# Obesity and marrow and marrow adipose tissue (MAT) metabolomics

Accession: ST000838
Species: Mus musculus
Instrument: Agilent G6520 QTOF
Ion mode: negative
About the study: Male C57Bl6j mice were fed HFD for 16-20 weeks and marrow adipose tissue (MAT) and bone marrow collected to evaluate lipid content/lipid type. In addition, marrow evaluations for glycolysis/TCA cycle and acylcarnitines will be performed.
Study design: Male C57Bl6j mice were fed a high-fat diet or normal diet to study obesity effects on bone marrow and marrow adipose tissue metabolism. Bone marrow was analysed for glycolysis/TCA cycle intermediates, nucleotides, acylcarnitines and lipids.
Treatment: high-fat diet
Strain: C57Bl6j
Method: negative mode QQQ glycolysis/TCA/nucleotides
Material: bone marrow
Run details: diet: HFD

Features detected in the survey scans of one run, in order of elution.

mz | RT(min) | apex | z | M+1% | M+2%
1080.129 | 19.70 | 4.1e3 | - | - | -
559.070 | 19.70 | 2.1e3 | - | - | -
770.057 | 19.70 | 1.6e3 | - | - | -
1096.109 | 19.72 | 3.9e3 | 1 | 42 | 22
486.975 | 19.72 | 2.0e3 | 1 | 24 | -
737.043 | 19.74 | 1.5e3 | 1 | 49 | -
502.996 | 19.75 | 4.9e3 | 1 | 27 | -
719.052 | 19.75 | 4.0e3 | 1 | 28 | 11
135.032 | 19.75 | 3.7e3 | - | - | -
267.074 | 19.75 | 3.3e3 | - | - | -
853.006 | 19.75 | 2.6e3 | - | - | -
505.986 | 19.75 | 1.6e3 | - | - | -
1105.066 | 19.75 | 1.2e3 | 1 | 46 | -
1103.079 | 19.77 | 3.6e3 | - | - | -
427.010 | 19.77 | 2.7e3 | - | - | -
696.322 | 19.77 | 1.9e3 | - | - | -
173.014 | 19.77 | 1.6e3 | - | - | -
1067.544 | 19.77 | 1.4e3 | - | - | -
503.996 | 19.77 | 1.3e3 | - | - | -
868.981 | 19.77 | 1.3e3 | - | - | -
755.036 | 19.79 | 4.8e3 | 1 | 32 | 18
420.975 | 19.79 | 3.1e3 | - | - | -
1067.102 | 19.79 | 2.6e3 | - | - | -
1087.100 | 19.79 | 2.2e3 | 1 | 45 | -
1119.058 | 19.79 | 1.5e3 | - | - | -
1067.290 | 19.80 | 1.4e3 | 2 | 91 | -
442.956 | 19.82 | 3.2e3 | 1 | 14 | -
739.052 | 19.82 | 2.6e3 | 1 | 25 | -
134.896 | 19.82 | 2.3e3 | - | - | -
451.017 | 19.82 | 1.9e3 | 1 | 23 | -
837.032 | 19.82 | 1.8e3 | 1 | 26 | -
422.969 | 19.82 | 1.8e3 | - | - | -
740.188 | 19.82 | 1.8e3 | 1 | 36 | -
771.003 | 19.82 | 1.7e3 | 1 | 40 | -
291.082 | 19.82 | 1.6e3 | - | - | -
468.001 | 19.82 | 1.4e3 | 1 | 36 | -
422.088 | 19.84 | 4.6e3 | - | - | -
771.287 | 19.84 | 2.6e3 | 1 | 50 | -
194.907 | 19.84 | 1.8e3 | - | - | -
580.967 | 19.84 | 1.4e3 | - | - | -
298.071 | 19.85 | 2.5e3 | - | - | -
189.041 | 19.85 | 1.6e3 | - | - | -
488.979 | 19.85 | 1.4e3 | - | - | -
307.078 | 19.87 | 1.4e3 | - | - | -
662.160 | 19.94 | 3.4e3 | 1 | 42 | -
330.576 | 19.94 | 3.0e3 | - | - | -
205.036 | 19.95 | 1.3e3 | - | - | -
312.901 | 19.99 | 1.3e3 | - | - | -
195.811 | 20.00 | 1.8e3 | - | - | -
601.012 | 20.02 | 2.4e3 | 1 | 27 | -
616.985 | 20.02 | 2.2e3 | - | - | -
364.890 | 20.04 | 2.4e3 | - | - | -
234.918 | 20.05 | 2.6e3 | - | - | -
940.920 | 20.05 | 1.5e3 | 2 | 87 | -
290.968 | 20.07 | 2.9e3 | - | - | -
327.017 | 20.07 | 1.3e3 | - | - | -
208.935 | 20.08 | 5.8e3 | - | - | -
488.281 | 20.10 | 1.4e3 | - | - | -
210.932 | 20.12 | 2.9e3 | - | - | -
503.277 | 20.15 | 1.8e3 | - | - | -
288.910 | 20.17 | 4.4e3 | - | - | -
312.905 | 20.17 | 1.4e3 | - | - | -
160.842 | 20.18 | 3.3e3 | - | - | -
162.839 | 20.18 | 2.8e3 | - | - | -
339.035 | 20.18 | 1.3e3 | - | - | -
325.020 | 20.20 | 3.1e3 | - | - | -
287.913 | 20.20 | 1.5e3 | - | - | -
470.258 | 20.20 | 1.4e3 | 1 | 33 | -
256.237 | 20.20 | 1.3e3 | - | - | -
345.091 | 20.20 | 1.3e3 | - | - | -
197.808 | 20.22 | 2.2e3 | - | - | -
504.579 | 20.22 | 1.2e3 | 2 | 45 | -
268.902 | 20.23 | 1.3e3 | - | - | -
233.925 | 20.25 | 3.3e3 | - | - | -
310.902 | 20.25 | 2.5e3 | - | - | -
173.003 | 20.25 | 2.2e3 | - | - | -
247.041 | 20.27 | 3.0e3 | - | - | -
272.000 | 20.27 | 2.0e3 | - | - | -
108.902 | 20.32 | 1.6e3 | - | - | -
620.021 | 20.33 | 1.4e3 | - | - | -
205.036 | 20.35 | 1.4e3 | - | - | -
742.069 | 20.37 | 1.4e3 | - | - | -
293.997 | 20.43 | 2.5e3 | - | - | -
411.078 | 20.43 | 2.4e3 | 1 | 27 | -
147.030 | 20.43 | 2.1e3 | - | - | -
87.008 | 20.43 | 1.7e3 | - | - | -
116.025 | 20.45 | 1.7e3 | - | - | -
213.001 | 20.45 | 1.5e3 | - | - | -
372.971 | 20.47 | 3.2e3 | 1 | 20 | -
620.941 | 20.55 | 1.4e3 | - | - | -
629.073 | 20.58 | 1.8e3 | 1 | 38 | -
85.029 | 20.62 | 4.1e3 | - | - | -
650.053 | 20.62 | 1.4e3 | - | - | -
184.986 | 20.67 | 1.8e3 | - | - | -
336.897 | 20.67 | 1.6e3 | - | - | -
173.957 | 20.70 | 1.3e3 | - | - | -
111.014 | 20.75 | 1.3e3 | - | - | -
667.012 | 20.76 | 1.4e3 | - | - | -
314.025 | 20.80 | 2.1e3 | - | - | -
674.068 | 20.83 | 4.5e3 | - | - | -
650.053 | 20.85 | 3.6e3 | - | - | -
313.533 | 20.85 | 2.9e3 | - | - | -
666.027 | 20.85 | 2.8e3 | - | - | -
134.047 | 20.85 | 1.4e3 | - | - | -
690.044 | 20.86 | 3.7e3 | 1 | 36 | -
407.282 | 20.91 | 1.5e3 | - | - | -
385.016 | 20.93 | 1.7e3 | - | - | -
444.242 | 20.98 | 1.3e3 | - | - | -
247.042 | 21.00 | 3.0e3 | 1 | 14 | -
154.946 | 21.03 | 4.4e3 | - | - | -
312.903 | 21.10 | 1.5e3 | - | - | -
402.996 | 21.11 | 2.6e3 | 1 | 17 | -
345.091 | 21.15 | 1.5e3 | - | - | -
268.902 | 21.21 | 1.7e3 | - | - | -
433.297 | 21.25 | 1.8e3 | - | - | -
325.020 | 21.28 | 3.1e3 | - | - | -
503.277 | 21.28 | 1.9e3 | - | - | -
487.285 | 21.30 | 4.7e3 | - | - | -
747.363 | 21.31 | 1.5e3 | 2 | 53 | -
234.921 | 21.35 | 3.1e3 | 1 | 16 | -
689.076 | 21.41 | 1.5e3 | 1 | 65 | -
333.044 | 21.43 | 2.1e3 | - | - | -
668.085 | 21.46 | 4.1e3 | 1 | 29 | -
312.906 | 21.46 | 1.4e3 | - | - | -
333.538 | 21.48 | 1.5e3 | - | - | -
448.005 | 21.49 | 5.3e3 | 1 | 11 | -
483.982 | 21.49 | 1.6e3 | - | - | -
463.980 | 21.51 | 4.2e3 | 1 | 16 | 13
504.002 | 21.51 | 1.7e3 | - | - | -
485.980 | 21.51 | 1.3e3 | - | - | -
463.268 | 21.58 | 1.8e3 | 1 | 34 | -
339.035 | 21.61 | 1.3e3 | - | - | -
59.014 | 21.66 | 1.7e3 | - | - | -
489.280 | 21.68 | 2.5e3 | - | - | -
327.017 | 21.71 | 1.5e3 | - | - | -
210.932 | 21.73 | 3.6e3 | - | - | -
274.054 | 21.81 | 1.2e3 | - | - | -
287.912 | 21.84 | 2.0e3 | - | - | -
268.901 | 21.86 | 1.5e3 | - | - | -
173.958 | 21.86 | 1.3e3 | - | - | -
234.922 | 21.88 | 3.1e3 | - | - | -
500.024 | 21.94 | 2.1e3 | - | - | -
338.993 | 21.96 | 3.9e3 | - | - | -
230.530 | 21.96 | 3.8e3 | 2 | 27 | -
484.051 | 21.96 | 2.6e3 | 1 | 25 | -
374.123 | 21.98 | 2.3e3 | - | - | -
749.252 | 21.98 | 2.1e3 | 1 | 34 | -
462.270 | 21.98 | 1.4e3 | - | - | -
461.270 | 22.02 | 4.0e3 | - | - | -
808.120 | 22.09 | 2.4e3 | 1 | 29 | 16
403.558 | 22.09 | 1.5e3 | - | - | -
488.286 | 22.09 | 1.5e3 | - | - | -
312.905 | 22.22 | 2.1e3 | - | - | -
698.055 | 22.27 | 1.3e3 | - | - | -
766.110 | 22.32 | 4.0e3 | 1 | 30 | 11
382.551 | 22.32 | 2.9e3 | 2 | 31 | -
442.016 | 22.34 | 1.4e3 | 1 | 25 | -
191.020 | 22.37 | 4.3e3 | - | - | -
489.571 | 22.41 | 5.8e3 | 2 | 52 | -
611.146 | 22.44 | 2.6e3 | - | - | -
346.057 | 22.46 | 3.9e3 | - | - | -
362.052 | 22.46 | 2.0e3 | - | - | -
133.014 | 22.47 | 3.7e3 | - | - | -
174.951 | 22.47 | 2.9e3 | - | - | -
257.937 | 22.47 | 1.7e3 | - | - | -
124.008 | 22.47 | 1.6e3 | - | - | -
466.546 | 22.51 | 1.7e3 | - | - | -
463.267 | 22.54 | 1.7e3 | - | - | -
370.869 | 22.61 | 2.0e3 | - | - | -
234.923 | 22.65 | 2.8e3 | - | - | -
497.569 | 22.72 | 1.9e3 | 2 | 43 | -
346.877 | 22.74 | 1.3e3 | - | - | -
258.922 | 22.77 | 2.6e3 | - | - | -
347.043 | 22.84 | 5.7e3 | 1 | 11 | -
346.058 | 22.84 | 3.7e3 | - | - | -
133.014 | 22.84 | 3.1e3 | - | - | -
191.020 | 22.84 | 2.9e3 | - | - | -
611.144 | 22.84 | 2.1e3 | - | - | -
59.014 | 22.85 | 1.4e3 | - | - | -
426.023 | 22.95 | 2.4e3 | - | - | -
535.085 | 22.99 | 1.5e3 | - | - | -
174.952 | 23.14 | 2.0e3 | - | - | -
191.020 | 23.20 | 1.4e3 | - | - | -
133.013 | 23.20 | 1.3e3 | - | - | -
347.043 | 23.22 | 2.9e3 | - | - | -
284.269 | 23.27 | 1.3e3 | - | - | -
347.044 | 23.32 | 2.1e3 | - | - | -
336.899 | 23.40 | 3.2e3 | - | - | -
489.280 | 23.43 | 1.6e3 | - | - | -
654.099 | 23.47 | 1.3e3 | - | - | -
489.277 | 23.63 | 1.6e3 | 1 | 32 | -
247.041 | 23.67 | 1.7e3 | - | - | -
370.869 | 23.95 | 2.1e3 | - | - | -
281.249 | 23.98 | 1.4e3 | - | - | -
505.989 | 24.00 | 3.1e3 | 1 | 18 | -
174.954 | 24.45 | 1.5e3 | - | - | -
173.958 | 24.45 | 1.5e3 | - | - | -
306.078 | 24.88 | 2.6e3 | 1 | 15 | -
59.014 | 24.93 | 1.5e3 | - | - | -
173.958 | 25.09 | 1.3e3 | - | - | -
59.014 | 25.41 | 1.6e3 | - | - | -
396.866 | 25.84 | 1.9e3 | - | - | -
59.014 | 26.45 | 1.3e3 | - | - | -
59.014 | 26.62 | 2.3e3 | - | - | -
59.014 | 26.75 | 1.5e3 | - | - | -
173.957 | 26.85 | 1.8e3 | - | - | -
154.947 | 26.92 | 6.2e3 | - | - | -
462.271 | 26.92 | 1.6e3 | - | - | -
258.922 | 26.97 | 2.7e3 | - | - | -
461.271 | 27.00 | 5.0e3 | - | - | -
503.278 | 27.00 | 2.1e3 | - | - | -
463.269 | 27.03 | 2.2e3 | - | - | -
249.975 | 27.03 | 1.5e3 | - | - | -
330.977 | 27.05 | 2.0e3 | - | - | -
230.986 | 27.05 | 1.7e3 | - | - | -
433.297 | 27.07 | 3.1e3 | - | - | -
488.285 | 27.07 | 2.0e3 | - | - | -
501.264 | 27.07 | 1.3e3 | - | - | -
530.322 | 27.07 | 1.2e3 | - | - | -
195.811 | 27.08 | 1.3e3 | - | - | -
489.280 | 27.10 | 3.1e3 | 1 | 35 | -
380.977 | 27.10 | 3.0e3 | - | - | -
487.285 | 27.11 | 5.9e3 | - | - | -
380.976 | 27.13 | 3.0e3 | - | - | -
430.974 | 27.13 | 1.9e3 | - | - | -
280.984 | 27.18 | 1.6e3 | - | - | -
407.281 | 27.20 | 2.6e3 | - | - | -
330.979 | 27.25 | 1.6e3 | - | - | -
421.227 | 27.26 | 3.5e3 | 1 | 28 | -
227.202 | 27.26 | 1.7e3 | - | - | -
265.148 | 27.30 | 1.8e3 | - | - | -
241.217 | 27.30 | 1.7e3 | - | - | -
253.218 | 27.31 | 1.3e3 | - | - | -
268.900 | 27.31 | 1.3e3 | - | - | -
297.153 | 27.36 | 1.4e3 | - | - | -
311.170 | 27.40 | 4.4e3 | 1 | 22 | -
293.179 | 27.40 | 1.3e3 | - | - | -
325.185 | 27.43 | 3.0e3 | 1 | 25 | -
525.666 | 27.45 | 1.5e3 | 2 | 70 | -
501.665 | 27.50 | 1.7e3 | 2 | 60 | -
514.674 | 27.53 | 1.5e3 | - | - | -
174.955 | 27.66 | 1.6e3 | - | - | -
462.267 | 27.66 | 1.4e3 | - | - | -
444.242 | 27.70 | 1.4e3 | - | - | -
209.935 | 27.76 | 1.3e3 | - | - | -
59.014 | 27.98 | 1.3e3 | - | - | -
513.297 | 27.99 | 1.2e3 | - | - | -
289.910 | 28.04 | 1.4e3 | - | - | -
501.267 | 28.06 | 1.3e3 | - | - | -
230.986 | 28.23 | 1.4e3 | - | - | -
292.892 | 28.24 | 4.2e3 | - | - | -
470.258 | 28.28 | 1.3e3 | - | - | -
366.888 | 28.44 | 2.3e3 | - | - | -
274.053 | 28.44 | 1.6e3 | - | - | -
339.035 | 28.47 | 1.6e3 | - | - | -
59.014 | 28.72 | 1.3e3 | - | - | -
345.091 | 28.76 | 1.8e3 | - | - | -
346.879 | 28.82 | 1.3e3 | - | - | -
339.035 | 29.04 | 1.5e3 | - | - | -
279.233 | 29.07 | 1.5e3 | - | - | -
162.839 | 29.14 | 1.6e3 | - | - | -
268.902 | 29.45 | 1.8e3 | - | - | -
327.017 | 29.62 | 1.7e3 | - | - | -
327.020 | 29.85 | 1.3e3 | - | - | -
274.053 | 29.88 | 1.7e3 | - | - | -
370.870 | 29.97 | 1.4e3 | - | - | -
274.052 | 30.60 | 1.5e3 | - | - | -
306.075 | 30.78 | 1.3e3 | - | - | -
279.233 | 31.61 | 1.4e3 | - | - | -
284.269 | 31.67 | 1.6e3 | - | - | -
249.975 | 31.84 | 1.7e3 | - | - | -
487.281 | 31.84 | 1.4e3 | - | - | -
327.017 | 32.29 | 1.5e3 | - | - | -
249.977 | 32.59 | 1.4e3 | - | - | -
209.934 | 32.72 | 1.3e3 | - | - | -
268.902 | 32.75 | 1.7e3 | - | - | -
284.268 | 33.45 | 1.7e3 | - | - | -
292.893 | 34.63 | 2.0e3 | - | - | -
268.902 | 34.79 | 1.5e3 | - | - | -
